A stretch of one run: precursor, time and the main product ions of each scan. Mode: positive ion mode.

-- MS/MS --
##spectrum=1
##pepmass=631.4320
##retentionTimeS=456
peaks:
89.0725 (6.05)
97.0817 (5.27)
167.1013 (7.10)
191.1731 (7.35)
232.1289 (5.53)
306.1481 (4.95)
311.2875 (7.42)
312.3055 (7.75)
348.0234 (4.95)
364.8668 (5.14)
449.1796 (5.21)
463.4089 (5.40)
609.9722 (6.19)
628.4260 (12.89)
628.9102 (16.21)
629.4142 (12.95)
629.7162 (6.90)
631.4390 (100.00)

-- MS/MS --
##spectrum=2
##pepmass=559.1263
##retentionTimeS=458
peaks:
109.0605 (2.85)
202.0429 (3.20)
231.0474 (3.20)
240.0703 (3.24)
262.8946 (3.78)
270.9768 (5.46)
299.1942 (3.20)
301.2115 (8.61)
302.2165 (3.29)
316.3808 (2.85)
331.2109 (3.98)
361.3407 (4.23)
371.1023 (4.23)
386.8569 (4.03)
541.1157 (3.84)
546.6465 (4.57)
557.3712 (12.39)
559.1283 (100.00)

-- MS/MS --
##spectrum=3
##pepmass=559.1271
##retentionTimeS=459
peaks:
153.1597 (14.89)
185.0903 (13.40)
188.1082 (25.76)
283.1259 (12.77)
298.1598 (16.38)
326.9052 (28.93)
357.3230 (17.24)
372.9478 (18.51)
375.0999 (14.69)
398.7937 (12.55)
455.3345 (22.13)
506.6909 (12.77)
541.1321 (13.40)
551.3620 (18.09)
551.8748 (22.13)
556.3934 (15.11)
557.3602 (21.07)
559.1307 (100.00)

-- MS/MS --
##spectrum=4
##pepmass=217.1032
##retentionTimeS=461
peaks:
158.0664 (7.46)
174.9885 (10.78)
194.9557 (10.52)
200.9211 (13.59)
217.1042 (100.00)

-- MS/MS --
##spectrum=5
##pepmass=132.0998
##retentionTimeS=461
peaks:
99.5106 (38.92)
100.5109 (26.49)
108.5194 (55.13)
109.5139 (43.24)
132.1025 (100.00)

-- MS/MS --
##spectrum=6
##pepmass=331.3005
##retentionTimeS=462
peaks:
147.0832 (19.69)
243.2203 (16.63)
245.2311 (18.60)
252.8413 (16.41)
253.2863 (12.26)
308.8997 (12.26)
313.2033 (11.38)
313.2683 (21.89)
319.2984 (4.60)
329.1872 (12.48)
329.2928 (7.44)
331.3034 (100.00)

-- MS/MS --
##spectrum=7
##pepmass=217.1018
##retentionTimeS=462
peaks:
184.0651 (12.01)
217.1049 (100.00)

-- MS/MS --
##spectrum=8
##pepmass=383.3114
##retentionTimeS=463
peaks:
95.0859 (22.38)
155.9810 (17.94)
168.9950 (17.02)
191.0031 (16.78)
205.0162 (15.84)
205.2002 (19.12)
271.0925 (13.05)
278.8999 (20.98)
304.3064 (17.71)
338.3306 (14.22)
341.1754 (33.11)
345.2329 (15.61)
354.1321 (4.66)
354.8597 (12.12)
358.2012 (21.91)
360.1867 (15.61)
381.2882 (20.51)
383.3118 (100.00)

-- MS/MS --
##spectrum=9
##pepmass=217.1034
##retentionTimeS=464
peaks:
80.9488 (12.63)
173.0796 (12.63)
174.1000 (11.71)
217.1041 (100.00)

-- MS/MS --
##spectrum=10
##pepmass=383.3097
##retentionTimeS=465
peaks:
123.1165 (55.32)
145.1159 (29.08)
177.1639 (30.86)
205.1963 (3.90)
206.9438 (4.25)
214.2498 (24.11)
217.1937 (29.08)
232.0377 (25.17)
238.2274 (22.69)
248.2445 (27.66)
326.7820 (24.82)
338.3563 (29.44)
345.7101 (18.44)
358.1964 (23.40)
365.3229 (24.46)
381.2334 (20.57)
381.4259 (22.69)
383.3089 (100.00)

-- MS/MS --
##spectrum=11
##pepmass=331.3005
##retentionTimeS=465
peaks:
75.0292 (100.00)
131.0913 (58.63)
132.0817 (20.69)
141.1283 (20.69)
313.2193 (60.92)
314.3068 (85.04)
316.1320 (79.29)
322.3159 (31.04)

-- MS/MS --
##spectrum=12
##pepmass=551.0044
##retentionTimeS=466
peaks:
133.0859 (47.05)
161.1057 (27.64)
241.9193 (31.57)
250.9486 (26.98)
291.0186 (33.54)
330.3084 (23.68)
358.7997 (27.29)
400.2731 (25.98)
405.3154 (24.34)
443.7748 (23.02)
495.3205 (26.64)
526.4914 (24.67)
531.2432 (41.77)
536.9995 (100.00)
537.9972 (44.41)
539.0012 (45.07)
545.9592 (27.29)
549.3271 (25.00)

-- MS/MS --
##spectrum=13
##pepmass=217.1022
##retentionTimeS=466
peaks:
80.9490 (100.00)
133.9318 (89.06)
200.9261 (80.49)

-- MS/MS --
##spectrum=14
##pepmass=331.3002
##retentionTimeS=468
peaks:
95.0162 (27.88)
133.0861 (25.76)
147.0801 (23.63)
158.9579 (23.94)
190.1732 (16.66)
198.0837 (14.84)
245.0699 (22.42)
252.2754 (16.37)
253.2938 (25.15)
313.3064 (15.76)
327.8939 (3.64)
329.1901 (15.76)
331.2997 (100.00)

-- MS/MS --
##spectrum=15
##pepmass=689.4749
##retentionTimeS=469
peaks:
233.8948 (0.97)
307.1057 (1.06)
312.2906 (2.08)
350.1396 (0.74)
351.2624 (1.01)
390.8602 (1.03)
394.2129 (0.88)
405.2245 (1.20)
418.3060 (0.66)
465.0066 (0.79)
523.2591 (0.66)
558.7667 (1.06)
593.3349 (0.63)
659.4379 (0.76)
685.5231 (0.83)
687.3488 (0.66)
687.4751 (0.71)
689.4785 (100.00)

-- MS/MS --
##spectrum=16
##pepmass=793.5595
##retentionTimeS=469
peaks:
311.2917 (2.08)
315.2233 (3.85)
435.2242 (2.08)
479.2262 (3.92)
546.7817 (2.32)
585.7088 (2.64)
605.4305 (2.64)
674.4632 (2.56)
709.6716 (2.16)
732.6388 (2.80)
733.5018 (2.48)
755.5480 (2.00)
759.5253 (2.64)
764.8456 (2.04)
789.5523 (2.08)
790.5582 (2.08)
791.5510 (2.52)
793.5623 (100.00)

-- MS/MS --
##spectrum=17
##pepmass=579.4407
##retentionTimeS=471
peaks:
89.0598 (8.59)
99.0427 (7.22)
109.0990 (7.32)
207.1336 (9.27)
249.1217 (5.76)
311.2947 (100.00)
312.2942 (23.02)
313.2966 (6.63)
316.8442 (8.10)
325.2836 (6.15)
399.3509 (8.29)
419.3052 (6.24)
429.3502 (11.02)
473.3970 (5.56)
535.4275 (5.95)
563.3803 (8.10)
577.3563 (9.27)
579.4468 (19.51)

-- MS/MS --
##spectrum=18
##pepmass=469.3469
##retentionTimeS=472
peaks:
85.0979 (7.01)
89.0568 (7.35)
175.1462 (6.49)
186.1343 (6.66)
187.1563 (4.32)
204.0790 (9.26)
226.2178 (5.19)
234.9183 (4.41)
269.2546 (12.98)
278.2552 (7.87)
284.8332 (5.19)
393.3526 (5.62)
404.8191 (6.23)
409.1279 (4.58)
437.1104 (7.01)
447.9643 (5.88)
463.2704 (4.67)
469.3492 (100.00)

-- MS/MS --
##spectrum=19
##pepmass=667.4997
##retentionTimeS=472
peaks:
145.0861 (16.09)
216.1225 (13.23)
217.0973 (12.02)
284.8197 (21.39)
311.2927 (100.00)
312.2973 (14.05)
351.1406 (14.87)
368.3286 (19.96)
389.2565 (15.27)
411.3431 (12.02)
451.9881 (15.27)
456.2458 (14.87)
481.7160 (14.47)
598.6832 (12.62)
601.4454 (12.42)
630.2474 (12.62)
656.1244 (13.65)
667.5027 (47.46)

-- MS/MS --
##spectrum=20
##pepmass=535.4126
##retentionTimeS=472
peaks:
103.0734 (5.10)
128.0721 (5.62)
156.9295 (5.17)
207.1188 (5.75)
225.1439 (6.40)
242.8435 (5.30)
262.9219 (5.88)
310.2305 (4.91)
311.2952 (100.00)
312.2985 (18.54)
371.0974 (10.66)
385.3341 (5.62)
429.3536 (17.38)
475.7191 (5.81)
502.7611 (6.78)
507.8657 (5.94)
533.3639 (5.55)
535.4163 (15.95)

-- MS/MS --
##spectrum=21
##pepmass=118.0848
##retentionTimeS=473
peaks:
100.5082 (26.32)
118.0856 (100.00)

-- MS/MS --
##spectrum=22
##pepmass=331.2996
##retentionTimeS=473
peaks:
131.0887 (28.39)
149.1025 (24.38)
153.0957 (19.45)
176.0660 (24.38)
238.9318 (5.87)
246.2298 (19.14)
262.9116 (32.10)
307.2631 (19.14)
311.2969 (15.43)
313.2968 (20.37)
314.8730 (25.00)
331.3007 (100.00)

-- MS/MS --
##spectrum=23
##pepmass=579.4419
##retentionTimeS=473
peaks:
142.0738 (15.00)
311.2957 (100.00)
312.2956 (54.54)
325.2802 (7.58)
347.1606 (10.55)
365.0537 (6.98)
373.3296 (12.78)
381.2975 (9.06)
398.8394 (9.51)
429.3633 (16.49)
442.3502 (11.89)
473.3937 (10.70)
521.3758 (11.44)
532.9071 (9.81)
534.8476 (11.74)
539.3369 (7.28)
554.7175 (11.44)
579.4501 (30.00)

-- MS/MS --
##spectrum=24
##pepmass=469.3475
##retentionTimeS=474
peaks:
169.0827 (10.36)
215.1501 (12.05)
226.2140 (9.43)
287.2729 (9.58)
287.8040 (12.83)
311.2981 (4.33)
329.2200 (14.69)
356.8326 (9.89)
422.0810 (7.26)
439.7193 (13.29)
450.1735 (20.56)
451.3725 (6.65)
461.1637 (8.04)
469.3489 (100.00)

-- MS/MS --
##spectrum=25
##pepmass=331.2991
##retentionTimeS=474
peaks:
83.0203 (16.76)
89.0554 (11.49)
97.0458 (21.47)
98.0373 (13.94)
99.0632 (12.62)
107.0727 (15.44)
115.1107 (17.32)
131.0874 (12.81)
135.0804 (13.94)
147.0816 (13.75)
217.9374 (10.17)
218.8888 (13.56)
256.8036 (9.23)
272.9770 (19.58)
275.8610 (9.98)
313.2897 (51.95)
329.1934 (8.10)
331.3029 (100.00)

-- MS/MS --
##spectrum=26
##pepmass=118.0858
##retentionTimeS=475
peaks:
116.9728 (30.32)
117.9575 (13.82)
118.0853 (100.00)
118.1257 (26.73)

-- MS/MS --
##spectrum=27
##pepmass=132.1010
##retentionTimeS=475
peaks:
115.9660 (42.80)
132.0986 (100.00)

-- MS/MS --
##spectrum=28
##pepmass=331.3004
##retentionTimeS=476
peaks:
79.0217 (27.42)
93.0339 (23.72)
131.0885 (34.01)
278.8761 (29.42)
285.8412 (16.00)
295.1885 (17.71)
307.2418 (15.15)
311.3473 (8.00)
313.2813 (24.85)
315.8607 (17.43)
329.1878 (12.57)
329.2833 (8.57)
331.3024 (100.00)

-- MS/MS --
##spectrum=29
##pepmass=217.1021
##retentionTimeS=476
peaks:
80.9480 (100.00)
82.9459 (39.79)
113.9393 (100.00)
157.0286 (93.24)
173.0460 (93.24)
174.9432 (22.73)

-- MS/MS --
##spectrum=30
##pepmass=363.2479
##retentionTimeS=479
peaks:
138.9984 (12.98)
224.9684 (2.57)
228.8687 (9.42)
245.9056 (4.28)
281.2444 (9.99)
303.2210 (9.56)
361.2217 (11.98)
363.2481 (100.00)

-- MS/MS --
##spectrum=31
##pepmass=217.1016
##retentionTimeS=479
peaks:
80.9467 (17.47)
194.9632 (12.84)
217.1036 (100.00)

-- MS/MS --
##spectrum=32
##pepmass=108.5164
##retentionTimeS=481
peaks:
97.9515 (100.00)
98.0109 (73.49)

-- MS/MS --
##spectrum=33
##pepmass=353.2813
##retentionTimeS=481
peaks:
117.9579 (71.07)
133.9760 (59.49)
141.1618 (65.28)
162.9043 (61.98)
163.1142 (63.66)
298.9960 (14.05)
299.7229 (17.36)
306.8427 (61.17)
313.2969 (100.00)
334.6906 (34.72)
351.2815 (48.76)

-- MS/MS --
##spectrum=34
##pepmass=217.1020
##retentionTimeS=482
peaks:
80.9495 (12.74)
153.9335 (10.35)
217.0998 (100.00)

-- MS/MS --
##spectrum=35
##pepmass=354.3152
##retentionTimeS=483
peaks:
101.1031 (8.48)
167.1149 (15.25)
254.1954 (38.55)
266.8202 (36.86)
286.9882 (30.50)
298.3044 (9.32)
301.0159 (22.03)
306.0206 (30.50)
310.2337 (22.88)
311.2702 (27.12)
311.8730 (4.66)
322.1999 (25.43)
331.2995 (100.00)
332.2999 (41.54)
349.2913 (17.80)
349.3106 (18.64)
354.3165 (43.22)

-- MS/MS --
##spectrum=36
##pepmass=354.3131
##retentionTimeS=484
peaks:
97.1029 (59.43)
157.0861 (44.72)
197.0309 (50.60)
207.1011 (34.72)
216.8852 (47.66)
216.9189 (67.07)
258.8687 (11.18)
331.3067 (100.00)
331.8915 (58.82)
332.3061 (60.58)
341.0184 (35.29)
352.2075 (47.06)
354.3087 (88.24)

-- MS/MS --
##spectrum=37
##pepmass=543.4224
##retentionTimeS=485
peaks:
95.0822 (7.87)
223.0959 (4.70)
278.8871 (4.38)
318.2762 (5.68)
326.9937 (4.30)
339.8716 (6.65)
388.8201 (2.76)
409.0795 (5.35)
437.2388 (9.97)
450.2059 (5.35)
453.7706 (5.76)
474.3412 (5.76)
501.4377 (3.41)
524.6754 (2.84)
537.2974 (9.17)
540.2310 (2.51)
541.3652 (8.36)
543.4230 (100.00)

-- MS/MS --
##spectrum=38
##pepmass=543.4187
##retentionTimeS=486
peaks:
101.0580 (6.32)
212.8837 (5.35)
220.1703 (5.62)
229.9203 (3.68)
346.7857 (4.21)
368.7953 (7.54)
385.7545 (6.23)
429.7918 (4.82)
433.9445 (7.28)
470.8106 (3.77)
482.7717 (4.47)
486.3899 (5.70)
498.8257 (3.59)
507.4870 (7.02)
524.8892 (5.00)
541.3696 (8.95)
541.4264 (10.53)
543.4247 (100.00)

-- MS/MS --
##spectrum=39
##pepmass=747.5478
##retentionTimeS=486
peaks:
177.1070 (4.91)
337.8543 (4.61)
353.8052 (4.98)
418.7747 (5.20)
427.2144 (4.10)
463.2428 (4.25)
465.2931 (3.96)
516.3553 (4.54)
577.1316 (5.27)
579.0422 (3.81)
639.6905 (4.17)
687.4164 (4.98)
708.6068 (6.01)
744.4647 (4.54)
744.5249 (5.79)
745.0099 (4.03)
745.5051 (6.67)
747.5444 (100.00)

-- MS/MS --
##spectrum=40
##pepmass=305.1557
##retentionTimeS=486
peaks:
107.9645 (3.78)
253.9050 (5.47)
281.9059 (8.20)
305.1545 (100.00)

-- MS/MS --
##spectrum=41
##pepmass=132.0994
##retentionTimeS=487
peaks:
86.0970 (100.00)
90.9760 (28.37)
98.9622 (35.33)
109.0223 (61.67)
124.9670 (36.33)

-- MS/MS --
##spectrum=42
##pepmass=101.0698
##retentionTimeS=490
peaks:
75.9039 (5.00)
101.0701 (100.00)

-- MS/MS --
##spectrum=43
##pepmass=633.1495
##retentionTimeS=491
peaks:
184.8902 (18.14)
250.9738 (26.32)
265.2337 (17.48)
284.8169 (17.26)
352.1158 (16.15)
352.8017 (18.14)
373.0905 (17.04)
374.1034 (12.61)
405.2734 (12.61)
425.7587 (11.72)
468.7021 (13.27)
480.0729 (12.83)
629.6862 (14.60)
630.3940 (11.51)
630.7413 (17.48)
631.4100 (12.83)
631.4741 (12.61)
633.1542 (100.00)

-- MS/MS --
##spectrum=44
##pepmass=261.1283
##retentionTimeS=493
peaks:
124.0881 (6.65)
151.9661 (6.09)
179.1328 (6.73)
221.0820 (6.01)
233.1836 (6.97)
237.8899 (12.74)
261.1287 (100.00)

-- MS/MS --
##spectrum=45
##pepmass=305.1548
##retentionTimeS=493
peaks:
160.1151 (7.68)
183.1791 (8.51)
239.8847 (7.99)
262.8701 (3.05)
295.8884 (11.78)
303.3281 (6.94)
305.1577 (100.00)

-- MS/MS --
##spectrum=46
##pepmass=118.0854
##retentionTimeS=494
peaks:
117.0189 (10.69)
118.0848 (100.00)

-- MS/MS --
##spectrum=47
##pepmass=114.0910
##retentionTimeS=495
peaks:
114.0896 (100.00)

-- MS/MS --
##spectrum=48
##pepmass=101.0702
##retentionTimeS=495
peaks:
100.0780 (26.64)
101.0694 (100.00)

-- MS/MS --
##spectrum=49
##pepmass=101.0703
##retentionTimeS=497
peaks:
99.0097 (20.31)
101.0706 (100.00)

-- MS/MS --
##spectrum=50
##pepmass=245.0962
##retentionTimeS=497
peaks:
124.0889 (95.34)
162.0671 (100.00)
185.8901 (70.59)

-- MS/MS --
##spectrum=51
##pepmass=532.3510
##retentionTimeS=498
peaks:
81.0700 (80.01)
155.1785 (58.19)
162.9035 (41.81)
225.0536 (100.00)
298.1695 (69.08)
340.2959 (63.63)
351.1036 (57.27)
358.7667 (77.27)
414.0691 (56.36)
438.8546 (50.91)
455.3729 (20.91)
462.7189 (41.81)
472.7111 (46.38)
488.7372 (48.17)
494.2543 (65.46)
507.4886 (62.72)
521.3580 (46.38)
530.3849 (62.72)

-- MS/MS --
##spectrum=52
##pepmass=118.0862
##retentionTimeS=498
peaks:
117.0672 (21.11)
118.0849 (100.00)
118.1193 (21.11)

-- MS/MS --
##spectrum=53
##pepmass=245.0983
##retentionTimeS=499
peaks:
113.0972 (10.21)
124.0888 (11.13)
129.0531 (9.15)
212.1800 (3.81)
229.1119 (11.13)
245.0986 (100.00)

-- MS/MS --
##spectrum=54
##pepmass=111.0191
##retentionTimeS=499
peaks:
97.0090 (93.19)
107.0133 (9.09)
109.0196 (100.00)

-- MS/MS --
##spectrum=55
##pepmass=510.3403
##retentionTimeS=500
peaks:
158.9719 (68.64)
188.0947 (74.56)
197.1144 (42.39)
200.9778 (61.03)
276.1596 (69.49)
306.8956 (100.00)
341.8047 (66.95)
342.8076 (35.59)
384.7704 (53.38)
413.2761 (39.00)
426.8194 (58.49)
456.3374 (44.92)
476.8043 (30.51)
480.7246 (45.77)
487.7906 (64.41)
492.2832 (69.49)
507.3728 (44.92)
507.8659 (78.01)

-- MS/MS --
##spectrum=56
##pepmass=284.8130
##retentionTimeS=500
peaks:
97.1066 (21.74)
111.0653 (47.09)
111.0900 (5.07)
140.9821 (34.79)
148.9601 (18.48)
175.8677 (27.17)
240.8725 (18.48)
244.1500 (9.42)
251.9206 (31.52)
256.1378 (34.42)
263.8901 (25.00)
279.9026 (100.00)
280.8866 (22.46)
281.8936 (28.98)
284.8099 (23.55)

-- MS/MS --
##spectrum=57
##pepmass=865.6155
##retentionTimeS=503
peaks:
233.1721 (4.81)
358.3010 (5.29)
361.7750 (4.74)
386.3869 (4.13)
412.9267 (6.57)
444.7557 (3.45)
478.9030 (4.74)
482.7149 (5.55)
510.3595 (3.79)
523.3643 (6.57)
527.2136 (7.12)
533.8773 (4.06)
736.6647 (3.52)
838.4987 (4.81)
844.6069 (4.20)
861.6827 (4.74)
862.6386 (4.00)
865.6186 (100.00)

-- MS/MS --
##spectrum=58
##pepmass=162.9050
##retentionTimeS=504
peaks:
134.0724 (82.87)
162.9029 (100.00)

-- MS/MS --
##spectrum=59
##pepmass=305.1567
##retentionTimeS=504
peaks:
80.9541 (5.05)
172.8466 (1.63)
193.8707 (5.82)
217.8813 (5.82)
240.8716 (7.45)
245.2101 (5.91)
245.8789 (4.37)
252.9014 (6.68)
256.9130 (8.14)
305.1562 (100.00)

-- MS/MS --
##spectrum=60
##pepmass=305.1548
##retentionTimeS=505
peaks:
133.0371 (5.56)
184.8873 (4.31)
189.8687 (5.56)
245.1312 (6.00)
252.2410 (4.00)
252.9070 (4.00)
303.1206 (6.31)
303.2235 (3.81)
305.1559 (100.00)

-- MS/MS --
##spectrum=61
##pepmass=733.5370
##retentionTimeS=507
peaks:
101.0715 (2.53)
195.0466 (2.27)
206.8726 (1.47)
231.9726 (2.63)
233.1767 (2.60)
309.2696 (1.47)
329.9684 (1.75)
485.6642 (2.09)
504.6755 (1.50)
540.6606 (2.22)
545.3207 (1.42)
649.9229 (2.45)
693.2637 (2.29)
709.4553 (2.29)
713.5833 (2.37)
731.5369 (2.24)
731.6001 (2.48)
733.5422 (100.00)

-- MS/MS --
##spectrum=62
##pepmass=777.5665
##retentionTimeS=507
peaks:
163.1481 (6.45)
231.0417 (7.07)
243.1212 (6.04)
309.2802 (7.18)
318.0658 (5.93)
337.1343 (6.14)
422.8238 (6.24)
439.1747 (5.93)
444.7950 (6.66)
501.8668 (9.05)
503.7269 (5.83)
541.3670 (8.33)
558.9227 (6.35)
575.7941 (6.45)
670.4704 (7.91)
677.5169 (12.07)
685.5792 (6.66)
777.5747 (100.00)

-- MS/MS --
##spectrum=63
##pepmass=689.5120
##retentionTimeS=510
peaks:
175.1638 (6.60)
176.0242 (6.52)
251.1073 (7.82)
290.8560 (7.73)
298.0148 (5.39)
331.2244 (10.51)
406.2921 (5.73)
409.0234 (9.91)
428.8907 (7.39)
507.6580 (5.73)
523.2719 (5.82)
550.4814 (8.00)
665.4476 (4.95)
679.9518 (7.21)
686.4742 (5.21)
686.8741 (5.30)
687.4908 (15.47)
689.5150 (100.00)

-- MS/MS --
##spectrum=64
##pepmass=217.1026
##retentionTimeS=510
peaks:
216.1073 (12.25)
217.1037 (100.00)
217.1911 (8.20)

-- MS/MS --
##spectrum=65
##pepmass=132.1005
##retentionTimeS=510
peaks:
86.0943 (17.85)
87.0988 (14.20)
100.0167 (21.70)
109.0206 (21.91)
132.0998 (100.00)

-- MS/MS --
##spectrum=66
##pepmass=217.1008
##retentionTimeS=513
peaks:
80.9479 (13.90)
169.9530 (10.65)
199.0590 (9.61)
217.1014 (100.00)

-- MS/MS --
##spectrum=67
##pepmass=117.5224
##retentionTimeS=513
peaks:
116.9720 (100.00)
117.7858 (58.15)

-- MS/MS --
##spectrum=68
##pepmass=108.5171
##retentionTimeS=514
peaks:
99.0038 (100.00)
108.5161 (76.61)

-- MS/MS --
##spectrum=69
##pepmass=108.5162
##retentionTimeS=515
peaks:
97.0096 (100.00)
108.5172 (79.98)

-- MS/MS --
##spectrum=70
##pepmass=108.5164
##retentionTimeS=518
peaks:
99.5114 (100.00)
108.5163 (68.41)

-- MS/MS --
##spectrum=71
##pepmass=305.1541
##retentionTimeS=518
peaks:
80.9483 (7.85)
184.8941 (6.61)
197.0101 (1.86)
263.8848 (4.13)
265.8888 (13.33)
305.1549 (100.00)

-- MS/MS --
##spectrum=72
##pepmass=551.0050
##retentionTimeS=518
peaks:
115.9649 (63.62)
137.9637 (87.89)
241.1179 (100.00)
265.8460 (58.59)
281.2896 (67.68)
282.2866 (66.65)
296.2613 (78.81)
315.2754 (84.86)
355.3097 (98.00)
385.7701 (65.67)
391.9353 (65.67)
431.9416 (62.65)
508.3117 (42.43)
513.0669 (57.57)
534.4741 (60.60)
536.9874 (83.84)
537.9858 (93.95)
549.4798 (62.65)

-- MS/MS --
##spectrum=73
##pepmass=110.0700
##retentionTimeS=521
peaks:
108.5154 (28.44)
110.0700 (100.00)

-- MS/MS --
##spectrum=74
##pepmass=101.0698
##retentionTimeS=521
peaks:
101.0712 (100.00)
101.1081 (11.72)
101.2743 (3.47)

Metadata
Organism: Homo sapiens
MS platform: maXis
Preparation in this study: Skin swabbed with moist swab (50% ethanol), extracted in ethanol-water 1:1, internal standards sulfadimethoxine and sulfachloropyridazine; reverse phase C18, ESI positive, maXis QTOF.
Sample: extract: ethanol-water 1:1; method: C18 reverse phase, ESI positive, maXis; clinical group: healthy; material: facial skin swab
Project: Shiseido skin samples
